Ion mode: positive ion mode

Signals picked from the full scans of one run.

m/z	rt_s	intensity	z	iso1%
588.507	1012	4.6e1	-	-
570.547	1012	3.6e1	-	-
530.411	1012	1.9e1	-	-
470.438	1012	1.8e1	-	-
634.564	1012	8.6e1	-	-
686.613	1012	4.5e1	-	-
724.641	1012	2.9e1	-	-
399.293	1012	2.0e1	-	-
578.511	1013	7.6e1	-	-
618.541	1013	7.4e1	-	-
562.486	1013	6.4e1	-	-
688.609	1013	5.0e1	-	-
652.616	1013	4.9e1	-	-
615.497	1013	4.2e1	-	-
673.568	1013	3.6e1	-	-
627.519	1013	3.0e1	-	-
304.960	1013	2.5e1	-	-
149.028	1013	2.3e1	-	-
705.618	1013	2.3e1	-	-
584.453	1013	2.3e1	-	-
557.429	1013	1.8e1	-	-
590.507	1013	6.7e1	-	-
638.595	1013	6.1e1	-	-
671.552	1013	3.6e1	-	-
587.488	1013	2.8e1	-	-
556.535	1013	2.7e1	-	-
484.448	1013	2.2e1	-	-
471.281	1013	1.8e1	-	-
392.275	1013	1.7e1	-	-
170.098	1013	1.5e1	-	-
582.548	1014	6.5e1	-	-
676.607	1014	5.7e1	-	-
524.480	1014	4.1e1	-	-
548.473	1014	4.1e1	-	-
698.589	1014	3.1e1	-	-
558.454	1014	3.0e1	-	-
646.574	1014	7.6e1	-	-
550.489	1014	5.5e1	-	-
577.498	1014	4.4e1	-	-
553.502	1014	4.4e1	-	-
273.155	1014	3.4e1	-	-
547.453	1014	2.9e1	-	-
102.092	1014	2.3e1	-	-
362.905	1014	2.1e1	-	-
492.415	1014	1.8e1	-	-
566.523	1015	8.0e1	-	-
604.532	1015	7.9e1	-	-
660.590	1015	5.8e1	-	-
704.637	1015	4.7e1	-	-
651.606	1015	4.4e1	-	-
526.494	1015	4.2e1	-	-
469.890	1015	2.1e1	-	-
496.449	1015	2.0e1	-	-
147.933	1015	1.7e1	-	-
610.568	1015	8.0e1	-	-
664.616	1015	7.0e1	-	-
658.565	1015	5.6e1	-	-
623.570	1015	4.7e1	-	-
579.513	1015	4.3e1	-	-
659.571	1015	4.2e1	-	-
560.469	1015	3.9e1	-	-
567.518	1015	3.6e1	-	-
537.477	1015	3.3e1	-	-
555.530	1015	2.7e1	-	-
721.660	1015	2.2e1	-	-
482.439	1015	2.0e1	-	-
124.090	1015	1.5e1	-	-
672.577	1016	5.5e1	-	-
663.601	1016	5.0e1	-	-
619.542	1016	4.8e1	-	-
615.510	1016	4.2e1	-	-
575.466	1016	4.1e1	-	-
215.119	1016	2.4e1	-	-
523.459	1016	2.2e1	-	-
596.570	1016	6.3e1	-	-
610.583	1016	6.1e1	-	-
616.523	1016	5.9e1	-	-
552.505	1016	5.8e1	-	-
674.598	1016	5.4e1	-	-
702.622	1016	4.8e1	-	-
595.555	1016	4.8e1	-	-
536.484	1016	4.3e1	-	-
546.452	1016	4.0e1	-	-
551.494	1016	3.7e1	-	-
627.499	1016	3.5e1	-	-
506.428	1016	2.6e1	-	-
149.023	1016	1.7e1	-	-
226.944	1017	6.5e1	-	-
652.613	1017	4.5e1	-	-
656.547	1017	3.9e1	-	-
542.518	1017	2.7e1	-	-
683.580	1017	2.6e1	-	-
430.883	1017	2.6e1	-	-
648.591	1017	6.5e1	-	-
645.562	1017	4.3e1	-	-
565.511	1017	3.3e1	-	-
585.457	1017	2.8e1	-	-
401.909	1017	1.8e1	-	-
957.475	1018	5.0e1	1	54
544.434	1018	2.1e1	-	-
641.514	1018	2.8e1	-	-
523.470	1019	2.1e1	-	-
376.298	1019	7.1e1	-	-
341.879	1019	6.8e1	-	-
679.621	1019	5.9e1	-	-
254.241	1019	5.4e1	-	-
191.139	1019	2.4e1	-	-
392.292	1020	8.1e1	-	-
341.772	1020	5.5e1	-	-
282.265	1020	4.8e1	-	-
390.281	1020	4.8e1	-	-
212.190	1020	4.2e1	-	-
954.524	1020	6.5e1	1	61
267.170	1020	4.9e1	-	-
211.163	1020	3.9e1	-	-
198.184	1020	3.8e1	-	-
962.495	1020	2.5e1	-	-
173.129	1020	2.3e1	-	-
779.423	1020	2.0e1	-	-
644.551	1021	5.1e1	-	-
649.596	1021	8.7e1	-	-
175.145	1021	4.1e1	-	-
779.440	1021	2.0e1	-	-
624.592	1022	7.0e1	-	-
186.149	1022	2.0e1	-	-
525.472	1022	1.8e1	-	-
229.131	1023	2.3e1	-	-
552.509	1023	8.2e1	1	43
576.494	1023	7.4e1	-	-
588.501	1023	7.1e1	-	-
704.635	1023	5.5e1	-	-
563.485	1023	4.7e1	-	-
541.515	1023	3.2e1	-	-
853.378	1023	2.4e1	-	-
894.419	1023	2.1e1	-	-
507.440	1023	1.9e1	-	-
650.607	1024	7.7e1	-	-
630.535	1024	7.2e1	-	-
647.567	1024	6.0e1	-	-
933.434	1024	4.7e1	-	-
583.559	1024	3.8e1	-	-
535.454	1024	3.1e1	-	-
518.435	1024	2.9e1	-	-
494.436	1024	2.9e1	-	-
825.634	1024	2.3e1	-	-
658.570	1024	6.5e1	-	-
273.157	1024	5.3e1	-	-
684.585	1024	4.2e1	-	-
539.492	1024	3.6e1	-	-
572.478	1024	3.5e1	-	-
748.660	1024	3.0e1	-	-
217.099	1024	2.0e1	-	-
727.637	1024	1.4e1	-	-
629.530	1025	4.9e1	-	-
526.489	1025	4.7e1	-	-
668.564	1025	3.9e1	-	-
542.512	1025	3.2e1	-	-
544.452	1025	2.4e1	-	-
701.619	1025	2.4e1	-	-
635.573	1025	6.3e1	-	-
567.513	1025	5.3e1	-	-
1104.653	1025	2.5e1	-	-
694.448	1026	8.2e1	-	-
678.617	1026	7.1e1	-	-
602.519	1026	6.8e1	-	-
706.646	1026	6.0e1	-	-
716.645	1026	4.3e1	-	-
523.458	1026	3.3e1	-	-
713.605	1026	3.0e1	-	-
326.859	1026	1.6e1	-	-
186.139	1026	1.5e1	-	-
747.460	1026	5.5e1	-	-
551.489	1026	4.6e1	-	-
469.896	1026	3.2e1	-	-
597.454	1026	1.9e1	-	-
621.557	1027	6.9e1	-	-
574.490	1027	5.4e1	-	-
670.585	1027	4.7e1	-	-
443.287	1027	4.7e1	-	-
680.424	1027	3.1e1	-	-
492.415	1027	2.5e1	-	-
102.094	1027	2.2e1	-	-
624.581	1027	8.8e1	-	-
536.474	1027	6.3e1	-	-
144.984	1027	5.7e1	-	-
619.546	1027	5.4e1	-	-
631.541	1027	5.1e1	-	-
714.636	1027	4.5e1	-	-
597.561	1027	4.2e1	-	-
430.883	1027	3.7e1	-	-
685.154	1027	3.3e1	-	-
484.456	1027	2.6e1	-	-
690.095	1027	1.6e1	-	-
552.502	1028	8.6e1	-	-
616.526	1028	7.9e1	-	-
623.569	1028	7.3e1	-	-
538.488	1028	6.9e1	-	-
577.501	1028	5.8e1	-	-
730.647	1028	5.0e1	-	-
569.535	1028	4.3e1	-	-
547.456	1028	3.9e1	-	-
521.447	1028	3.0e1	-	-
469.889	1028	2.9e1	-	-
391.258	1028	2.3e1	-	-
584.468	1028	2.3e1	-	-
490.400	1028	2.2e1	-	-
413.246	1028	5.8e1	-	-
699.610	1028	3.2e1	-	-
532.447	1028	3.1e1	-	-
686.148	1028	2.3e1	-	-
566.841	1028	1.9e1	-	-
543.405	1028	1.5e1	-	-
607.543	1029	8.0e1	-	-
524.475	1029	6.0e1	1	52
628.522	1029	5.8e1	-	-
637.592	1029	5.7e1	-	-
522.459	1029	5.5e1	-	-
643.531	1029	5.3e1	-	-
600.505	1029	5.0e1	-	-
573.473	1029	3.6e1	-	-
304.963	1029	3.0e1	-	-
676.615	1029	8.1e1	-	-
644.561	1029	7.3e1	-	-
265.955	1029	7.2e1	-	-
661.586	1029	5.2e1	-	-
443.298	1029	4.5e1	-	-
734.658	1029	4.5e1	-	-
598.569	1029	3.8e1	-	-
584.569	1029	3.7e1	-	-
626.620	1029	3.2e1	-	-
685.133	1029	2.5e1	-	-
555.407	1029	2.3e1	-	-
482.434	1029	2.3e1	-	-
197.971	1029	2.1e1	-	-
651.605	1030	5.4e1	-	-
129.991	1030	4.4e1	-	-
611.579	1030	4.1e1	-	-
768.648	1030	2.4e1	-	-
741.838	1030	1.5e1	-	-
576.507	1030	8.1e1	-	-
609.563	1030	7.7e1	-	-
619.535	1030	6.9e1	-	-
589.498	1030	5.3e1	-	-
573.467	1030	3.9e1	-	-
572.463	1030	3.7e1	-	-
821.456	1030	3.0e1	-	-
215.119	1030	2.8e1	-	-
497.446	1030	2.2e1	-	-
660.586	1031	8.8e1	-	-
732.654	1031	4.9e1	-	-
689.624	1031	4.7e1	-	-
546.459	1031	4.1e1	-	-
508.458	1031	3.5e1	-	-
514.492	1031	2.6e1	-	-
568.534	1032	7.3e1	-	-
702.624	1032	6.4e1	-	-
677.627	1032	4.2e1	-	-
512.483	1032	4.0e1	-	-
740.618	1032	3.3e1	-	-
518.431	1032	3.0e1	-	-
711.600	1032	2.6e1	-	-
860.533	1032	2.3e1	-	-
533.448	1032	2.2e1	-	-
658.575	1032	7.4e1	-	-
603.518	1032	5.6e1	-	-
642.539	1032	5.4e1	-	-
535.465	1032	3.5e1	-	-
575.358	1032	2.5e1	-	-
544.437	1032	2.3e1	-	-
621.571	1033	7.1e1	-	-
538.496	1033	7.0e1	-	-
540.510	1033	6.7e1	-	-
603.506	1033	5.8e1	-	-
718.642	1033	5.7e1	-	-
575.488	1033	4.8e1	-	-
667.640	1033	3.4e1	-	-
471.296	1033	2.3e1	-	-
103.958	1033	2.0e1	-	-
550.490	1033	8.8e1	1	46
562.486	1033	7.2e1	-	-
652.616	1033	6.9e1	-	-
720.642	1033	5.6e1	-	-
700.611	1033	5.3e1	-	-
629.521	1033	4.6e1	-	-
487.335	1033	4.4e1	-	-
677.612	1033	4.2e1	-	-
572.471	1033	4.1e1	-	-
182.188	1033	3.6e1	-	-
728.637	1033	3.4e1	-	-
466.393	1033	2.7e1	-	-
630.532	1034	7.5e1	-	-
678.626	1034	7.4e1	-	-
563.490	1034	5.2e1	-	-
684.582	1034	4.8e1	-	-
520.452	1034	4.5e1	-	-
553.509	1034	4.5e1	-	-
570.546	1034	4.4e1	-	-
766.681	1034	2.6e1	-	-
186.146	1034	2.3e1	-	-
217.100	1034	2.0e1	-	-
688.608	1034	8.3e1	-	-
602.516	1034	7.6e1	-	-
588.502	1034	6.2e1	-	-
536.481	1034	6.0e1	-	-
273.154	1034	5.0e1	-	-
149.934	1034	1.7e1	-	-
259.143	1034	1.4e1	-	-
645.557	1035	7.4e1	-	-
510.461	1035	5.1e1	-	-
696.602	1035	5.0e1	-	-
539.484	1035	4.0e1	-	-
799.606	1035	3.6e1	-	-
717.642	1035	3.1e1	-	-
566.856	1035	2.1e1	-	-
786.690	1035	2.1e1	-	-
556.423	1035	1.7e1	-	-
686.588	1035	6.4e1	-	-
601.504	1035	4.7e1	-	-
555.522	1035	3.2e1	-	-
575.370	1035	2.6e1	-	-
507.413	1035	2.3e1	-	-
571.555	1035	1.5e1	-	-
782.668	1035	1.4e1	-	-
568.539	1036	8.5e1	1	50
638.592	1036	7.9e1	-	-
647.574	1036	7.4e1	-	-
609.557	1036	7.3e1	-	-
690.632	1036	6.9e1	-	-
663.597	1036	5.8e1	-	-
637.591	1036	5.6e1	-	-
615.508	1036	5.5e1	-	-
537.474	1036	3.9e1	-	-
959.489	1036	2.2e1	-	-
555.400	1036	1.8e1	-	-
582.552	1036	8.3e1	-	-
656.548	1036	6.3e1	-	-
643.540	1036	5.5e1	-	-
713.607	1036	2.9e1	-	-
550.495	1037	7.9e1	-	-
538.488	1037	6.7e1	-	-
591.515	1037	6.6e1	-	-
614.507	1037	6.1e1	-	-
656.562	1037	5.7e1	-	-
673.575	1037	5.0e1	-	-
597.556	1037	4.5e1	-	-
454.415	1037	1.6e1	-	-
676.606	1037	8.7e1	-	-
605.531	1037	7.1e1	-	-
534.458	1037	6.2e1	-	-
641.531	1037	5.6e1	-	-
626.603	1037	3.7e1	-	-
546.452	1037	3.6e1	-	-
572.479	1037	3.4e1	-	-
758.672	1037	3.3e1	-	-
644.550	1038	8.3e1	-	-
579.513	1038	5.6e1	-	-
549.477	1038	4.1e1	-	-
685.576	1038	3.7e1	-	-
496.441	1038	3.5e1	-	-
678.612	1038	8.2e1	-	-
575.487	1038	5.2e1	-	-
716.628	1038	5.2e1	-	-
546.465	1038	4.6e1	-	-
539.494	1038	3.8e1	-	-
304.965	1038	3.7e1	-	-
724.630	1038	3.5e1	-	-
480.430	1038	2.4e1	-	-
537.874	1038	2.3e1	-	-
186.143	1038	1.9e1	-	-
562.491	1039	7.5e1	-	-
663.588	1039	6.3e1	-	-
631.540	1039	5.7e1	-	-
129.989	1039	4.8e1	-	-
549.464	1039	4.1e1	-	-
799.630	1039	3.4e1	-	-
754.647	1039	2.8e1	-	-
518.433	1039	2.8e1	-	-
619.386	1039	2.1e1	-	-
468.420	1039	1.9e1	-	-
103.962	1039	1.7e1	-	-
680.619	1039	6.5e1	-	-
577.494	1039	5.5e1	-	-
583.548	1039	4.5e1	-	-
443.307	1039	4.5e1	-	-
698.581	1039	4.0e1	-	-
520.444	1039	3.9e1	-	-
720.569	1039	3.4e1	-	-
490.405	1039	1.7e1	-	-
630.535	1040	7.9e1	-	-
633.554	1040	7.0e1	-	-
694.630	1040	5.7e1	-	-
750.454	1040	2.4e1	-	-
693.606	1040	4.3e1	-	-
593.528	1041	7.4e1	-	-
649.584	1041	6.5e1	-	-
536.478	1041	6.2e1	-	-
659.562	1041	5.6e1	-	-
684.585	1041	5.4e1	-	-
556.531	1041	4.9e1	-	-
573.472	1041	3.8e1	-	-
